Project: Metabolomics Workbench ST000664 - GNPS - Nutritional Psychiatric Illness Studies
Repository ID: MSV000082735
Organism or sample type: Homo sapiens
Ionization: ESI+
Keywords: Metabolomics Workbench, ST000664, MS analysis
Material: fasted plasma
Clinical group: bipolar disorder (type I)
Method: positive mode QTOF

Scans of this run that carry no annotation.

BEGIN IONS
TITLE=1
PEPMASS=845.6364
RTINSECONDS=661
116.9682 42
195.0355 999
563.5374 105
589.5544 97
787.6027 84
845.6299 236
END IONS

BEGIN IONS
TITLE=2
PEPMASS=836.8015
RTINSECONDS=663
537.5213 714
549.4847 49
551.5009 61
563.5361 999
565.5516 124
577.5157 196
819.7729 150
END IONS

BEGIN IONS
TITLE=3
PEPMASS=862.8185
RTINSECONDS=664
561.5217 80
563.5355 886
565.5519 399
575.5015 93
577.5180 179
589.5522 885
591.5685 102
603.5334 98
845.7905 176
862.8123 999
END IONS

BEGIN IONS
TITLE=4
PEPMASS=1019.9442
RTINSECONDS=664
369.3502 457
737.6934 40
912.7984 37
937.8184 348
1019.9442 999
END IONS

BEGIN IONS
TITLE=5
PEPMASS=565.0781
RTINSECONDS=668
195.0349 253
310.9945 47
329.0068 121
371.0540 999
565.0802 89
END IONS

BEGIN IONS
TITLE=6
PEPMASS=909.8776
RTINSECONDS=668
578.5239 63
579.5304 282
580.5316 478
605.5447 87
606.5447 328
607.5551 872
608.5604 999
609.5637 420
610.5741 268
634.5770 45
635.5897 253
636.5889 558
END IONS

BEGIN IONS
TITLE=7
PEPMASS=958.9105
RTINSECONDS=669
575.5003 246
577.5128 51
601.5157 515
603.5317 369
605.5447 46
629.5455 43
631.5602 71
657.5765 186
659.5923 999
661.6093 683
685.6080 296
687.6249 78
941.8465 184
END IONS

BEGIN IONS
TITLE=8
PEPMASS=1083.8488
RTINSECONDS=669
116.9703 42
195.0359 809
938.7902 42
988.8071 72
1067.0109 45
1083.8561 999
END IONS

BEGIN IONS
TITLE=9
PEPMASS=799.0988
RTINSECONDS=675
217.0177 588
411.0454 999
587.0661 45
605.0707 325
799.1013 213
END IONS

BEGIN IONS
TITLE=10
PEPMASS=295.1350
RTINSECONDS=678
116.9683 560
134.9780 65
195.0361 999
237.0833 997
295.1360 45
END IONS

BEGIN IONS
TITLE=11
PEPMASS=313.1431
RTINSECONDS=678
91.0558 745
105.0284 66
149.0227 999
205.0854 208
239.0651 97
269.0278 116
278.2200 48
296.1967 118
END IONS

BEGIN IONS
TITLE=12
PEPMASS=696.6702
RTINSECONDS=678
135.1129 40
369.3526 844
397.3820 999
437.3608 52
579.5256 47
581.4983 44
581.5389 440
581.5665 82
696.6667 215
END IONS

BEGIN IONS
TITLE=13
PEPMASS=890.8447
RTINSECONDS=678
589.5521 170
591.5662 999
593.5842 182
603.5345 215
605.5460 49
617.5848 164
619.5938 62
873.8128 140
END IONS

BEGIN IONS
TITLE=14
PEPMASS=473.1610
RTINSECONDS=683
116.9681 150
195.0350 783
237.0826 999
279.0953 80
279.1082 42
END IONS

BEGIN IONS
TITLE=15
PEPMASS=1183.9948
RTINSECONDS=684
429.3713 873
445.3662 299
1183.9869 999
END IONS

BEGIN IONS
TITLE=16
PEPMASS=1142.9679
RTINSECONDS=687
429.3712 999
445.3658 160
1125.9369 102
1142.9677 206
END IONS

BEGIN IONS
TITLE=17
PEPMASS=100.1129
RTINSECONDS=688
55.0573 999
83.0869 760
100.1129 584
END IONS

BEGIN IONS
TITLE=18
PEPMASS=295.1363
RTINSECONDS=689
116.9681 557
134.9783 70
195.0357 999
237.0827 959
295.1340 41
END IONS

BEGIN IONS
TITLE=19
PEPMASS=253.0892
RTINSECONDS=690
59.0631 460
116.9684 778
134.9788 63
195.0359 999
253.0883 114
END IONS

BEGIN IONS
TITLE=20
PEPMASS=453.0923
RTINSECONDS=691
217.0166 294
259.0636 999
453.0928 271
END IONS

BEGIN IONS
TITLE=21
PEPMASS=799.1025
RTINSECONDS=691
217.0177 621
411.0453 999
587.0572 41
605.0718 297
799.0999 151
END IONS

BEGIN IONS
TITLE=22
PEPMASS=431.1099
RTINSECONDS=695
116.9684 168
195.0364 712
237.0831 999
431.1128 92
END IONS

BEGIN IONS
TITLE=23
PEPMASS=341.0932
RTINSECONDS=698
141.0607 40
152.0603 42
152.0724 42
153.0702 126
165.0817 131
171.0571 190
195.0303 111
217.0137 180
239.0015 79
247.0488 53
259.0663 999
305.2813 79
END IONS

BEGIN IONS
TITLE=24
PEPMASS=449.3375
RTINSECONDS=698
59.0633 982
116.9690 102
195.0345 412
197.0410 110
232.9902 54
238.9914 130
253.0853 103
254.0973 104
255.0985 87
255.1128 65
255.1933 82
272.9726 90
278.9876 95
328.9595 59
345.0029 60
361.0349 201
386.3523 80
388.9811 128
389.0215 230
391.0646 112
431.2249 169
449.3352 999
END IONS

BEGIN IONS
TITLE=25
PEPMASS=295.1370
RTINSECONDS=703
116.9684 560
134.9792 64
195.0367 999
237.0836 994
295.1383 46
END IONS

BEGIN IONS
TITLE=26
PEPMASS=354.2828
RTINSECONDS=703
59.0526 93
87.0463 53
100.1102 18
101.0984 23
103.0765 409
119.0683 22
163.1357 31
175.1329 222
195.0343 27
232.9808 54
269.0070 33
271.9734 33
273.2646 39
293.0107 23
294.0138 77
319.2277 18
319.2673 37
337.1904 20
337.2514 41
354.2843 999
END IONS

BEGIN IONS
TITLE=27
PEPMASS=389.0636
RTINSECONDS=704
116.9684 295
134.9796 43
195.0363 999
371.0537 227
389.0636 72
END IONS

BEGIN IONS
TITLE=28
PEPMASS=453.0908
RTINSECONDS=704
217.0187 314
259.0637 999
453.0910 325
END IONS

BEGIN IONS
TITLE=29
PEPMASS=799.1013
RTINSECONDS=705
217.0177 597
411.0464 999
587.0592 40
605.0719 330
799.1006 182
END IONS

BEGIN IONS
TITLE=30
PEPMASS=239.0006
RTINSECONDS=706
59.0508 33
77.0414 42
80.9485 71
88.9388 46
89.0671 41
105.0348 259
116.9681 724
117.9730 233
118.9751 72
134.9767 62
135.9813 35
154.9906 37
163.0745 392
179.1324 33
180.9758 134
195.0394 108
196.0388 309
197.0402 782
239.0004 999
END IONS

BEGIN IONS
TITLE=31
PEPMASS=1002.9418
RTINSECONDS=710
575.5001 45
577.5168 18
603.5300 159
701.6381 63
703.6534 266
705.6713 91
729.6708 70
731.6859 18
1002.9326 999
END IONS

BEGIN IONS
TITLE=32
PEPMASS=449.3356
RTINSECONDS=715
59.0629 626
116.9690 39
195.0352 222
196.0383 55
197.0410 61
232.9846 42
238.9988 66
253.0880 33
254.0905 28
254.9738 27
255.0943 50
293.0085 28
306.9800 25
361.0286 58
368.3346 34
387.0869 68
389.0203 26
404.9731 33
449.3409 999
END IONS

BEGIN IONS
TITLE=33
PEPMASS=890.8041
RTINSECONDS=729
59.0629 23
577.5134 17
589.5124 12
591.5346 182
591.5980 25
591.6215 13
593.5375 12
603.5275 84
605.5638 10
617.5324 23
617.6213 30
619.5580 8
805.5504 14
808.5865 30
832.5719 18
855.7569 15
890.7997 999
END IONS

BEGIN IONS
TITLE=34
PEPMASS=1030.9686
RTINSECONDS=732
575.4993 184
577.5171 13
603.5290 32
729.6720 20
731.6855 87
733.7030 172
757.7019 206
759.7181 38
1030.9659 999
END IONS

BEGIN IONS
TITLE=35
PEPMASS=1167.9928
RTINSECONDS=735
429.3711 999
445.3665 340
503.4166 44
1167.9867 894
END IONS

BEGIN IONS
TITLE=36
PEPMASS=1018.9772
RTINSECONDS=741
549.4872 24
563.5017 13
577.5173 106
605.5476 90
633.5748 21
661.6074 21
689.6375 18
717.6709 99
719.6877 216
745.7019 156
747.7202 18
759.7173 11
773.7332 17
1018.9661 999
END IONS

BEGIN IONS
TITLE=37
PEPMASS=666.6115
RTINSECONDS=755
369.3517 999
666.6191 297
END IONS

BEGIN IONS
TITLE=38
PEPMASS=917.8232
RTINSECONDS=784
59.0630 59
195.0338 6
613.8751 14
822.4780 9
832.5933 16
835.6608 15
840.4987 7
917.8219 999
END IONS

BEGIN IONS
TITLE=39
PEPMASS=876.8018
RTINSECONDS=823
577.5138 607
579.5252 29
603.5295 339
876.7930 999
END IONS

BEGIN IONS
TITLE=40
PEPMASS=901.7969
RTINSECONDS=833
600.4965 73
601.5157 449
602.5200 999
603.5322 280
604.5347 493
721.4645 67
737.4269 63
884.7765 198
END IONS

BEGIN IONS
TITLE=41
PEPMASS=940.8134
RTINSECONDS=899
59.0625 28
550.6346 12
746.6066 34
819.0140 24
855.7237 20
855.7521 15
940.8091 999
END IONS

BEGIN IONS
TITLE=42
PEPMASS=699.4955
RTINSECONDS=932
579.5323 189
601.5129 254
639.1577 21
699.4897 999
END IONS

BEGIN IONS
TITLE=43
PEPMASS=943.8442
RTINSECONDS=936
59.0624 47
749.5304 8
750.0108 5
865.9658 6
881.8513 8
883.5428 7
883.6082 6
900.0173 13
925.6133 7
925.8946 9
940.8107 9
943.8343 999
END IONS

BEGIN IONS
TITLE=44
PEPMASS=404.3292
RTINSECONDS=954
59.0629 81
240.0027 47
341.3060 63
343.9462 44
343.9694 59
363.0765 68
369.3002 999
387.3205 149
END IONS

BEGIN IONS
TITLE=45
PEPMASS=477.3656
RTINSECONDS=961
59.0626 527
195.0348 334
217.0182 268
223.0226 139
232.9721 87
254.8988 171
259.0624 132
283.2183 84
298.8887 86
314.9863 254
345.0930 146
356.9289 209
356.9520 94
357.0009 250
372.9410 214
372.9940 179
416.9561 73
416.9821 321
417.0551 825
417.1520 285
460.2962 77
477.3696 999
END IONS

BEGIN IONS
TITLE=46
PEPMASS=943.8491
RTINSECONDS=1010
59.0628 51
717.8138 5
735.8934 5
778.8983 6
779.8853 8
800.6525 6
805.8523 6
821.7350 6
823.8887 7
837.9380 11
861.6370 7
883.2609 6
883.5502 35
883.6086 13
883.8303 10
883.9234 13
926.6073 17
926.6804 8
943.8379 999
END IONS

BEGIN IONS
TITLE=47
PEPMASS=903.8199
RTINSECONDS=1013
603.5320 263
604.5352 519
903.8110 999
END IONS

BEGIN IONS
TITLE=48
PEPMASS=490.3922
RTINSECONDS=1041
83.0879 56
100.1130 527
116.9677 98
195.0358 504
196.0401 208
237.0823 635
238.0860 753
253.0879 31
257.0332 39
295.1401 46
296.1375 172
342.0144 45
369.9047 47
370.0757 38
385.9519 101
429.9784 61
430.0042 137
430.0340 30
432.1057 172
455.3453 245
473.2937 58
490.3871 999
END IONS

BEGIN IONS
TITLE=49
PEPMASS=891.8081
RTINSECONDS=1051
59.0628 50
195.0270 6
591.5437 6
592.5292 18
604.5352 10
771.7839 7
806.5741 25
831.4961 7
831.5103 23
831.9656 12
891.8013 999
END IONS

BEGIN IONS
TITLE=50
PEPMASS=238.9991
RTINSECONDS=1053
59.0505 49
77.0403 42
80.9502 174
88.9386 45
105.0339 194
116.9675 747
117.9705 255
118.9753 44
136.9828 31
152.8940 32
163.0752 422
178.9696 67
179.0393 53
180.9781 160
195.0355 52
196.0398 309
197.0411 660
197.0708 31
221.1622 59
238.9993 999
END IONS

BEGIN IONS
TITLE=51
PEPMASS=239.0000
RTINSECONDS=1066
77.0390 15
80.9501 55
88.9371 28
98.9757 45
105.0357 136
116.9681 239
117.9704 59
118.9622 19
152.8921 34
158.9967 18
160.9777 27
163.0738 184
178.9596 18
180.9772 217
195.0349 17
196.0397 82
197.0397 227
198.9887 22
221.1219 20
221.1480 31
222.1540 18
238.9997 999
END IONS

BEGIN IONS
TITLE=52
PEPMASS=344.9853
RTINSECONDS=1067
104.9932 237
180.9794 102
181.0147 436
199.0262 118
225.0098 88
241.0708 86
262.9807 999
285.0627 51
328.0786 123
344.9841 865
END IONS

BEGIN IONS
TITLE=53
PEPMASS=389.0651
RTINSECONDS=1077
116.9684 291
134.9786 43
195.0361 999
371.0519 235
389.0639 74
END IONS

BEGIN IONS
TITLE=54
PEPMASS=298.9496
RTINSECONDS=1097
59.0622 332
96.9503 120
98.9769 511
112.9298 107
130.9374 999
134.9207 94
153.0071 100
158.9981 153
159.0455 77
180.9767 136
187.0010 996
216.9483 234
217.0156 134
217.0297 60
238.9965 590
239.0527 94
243.0601 201
243.0712 221
256.9592 195
257.9689 146
258.0089 65
298.9515 420
END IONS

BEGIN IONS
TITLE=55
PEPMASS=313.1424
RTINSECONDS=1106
65.0444 110
91.0559 999
98.9764 106
148.8719 52
149.0246 960
205.0840 345
228.9017 86
234.8916 114
252.9696 68
270.9089 87
296.1983 73
313.1393 295
END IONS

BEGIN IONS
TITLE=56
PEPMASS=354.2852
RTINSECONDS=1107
59.0536 296
59.0644 161
87.0426 152
98.9796 193
99.0414 209
103.0778 513
146.8723 151
148.8881 640
163.1353 179
175.1266 154
232.9834 700
233.9838 999
252.0075 148
271.9427 231
273.2491 154
293.0177 532
294.0044 693
294.0453 160
295.1846 160
312.9215 124
337.1634 128
337.2670 214
END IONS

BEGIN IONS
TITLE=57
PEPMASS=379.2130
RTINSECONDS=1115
154.9323 95
172.9433 86
196.9440 119
214.9532 999
232.9638 72
256.9636 242
256.9990 105
257.9681 41
258.9622 388
275.0105 89
318.9981 75
END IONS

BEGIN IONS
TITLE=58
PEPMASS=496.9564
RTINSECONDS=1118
216.9445 150
256.9631 996
256.9904 91
272.9014 201
290.9123 155
312.9156 206
316.8878 136
323.9176 82
332.9246 999
338.9668 637
350.9391 159
374.9824 214
376.9164 132
376.9430 314
376.9760 138
392.9356 84
395.0509 90
414.9557 318
414.9995 87
418.9190 93
436.9346 178
436.9878 136
END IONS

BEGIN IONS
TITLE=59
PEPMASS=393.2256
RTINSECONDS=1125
59.0642 58
100.1137 52
113.1311 80
115.0725 91
149.0235 999
195.0364 92
214.9513 83
216.9494 402
232.9826 208
256.9609 188
271.9362 194
272.9081 62
272.9467 583
293.0047 225
332.9217 103
332.9405 120
332.9605 103
332.9780 69
333.1327 163
350.8836 70
374.9359 865
376.2580 401
END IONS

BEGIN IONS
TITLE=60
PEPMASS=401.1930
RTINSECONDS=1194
214.9533 222
236.9344 40
256.9651 46
258.9646 55
280.9227 39
289.0675 36
296.9566 790
338.9701 92
340.9671 99
341.0960 67
401.1933 999
END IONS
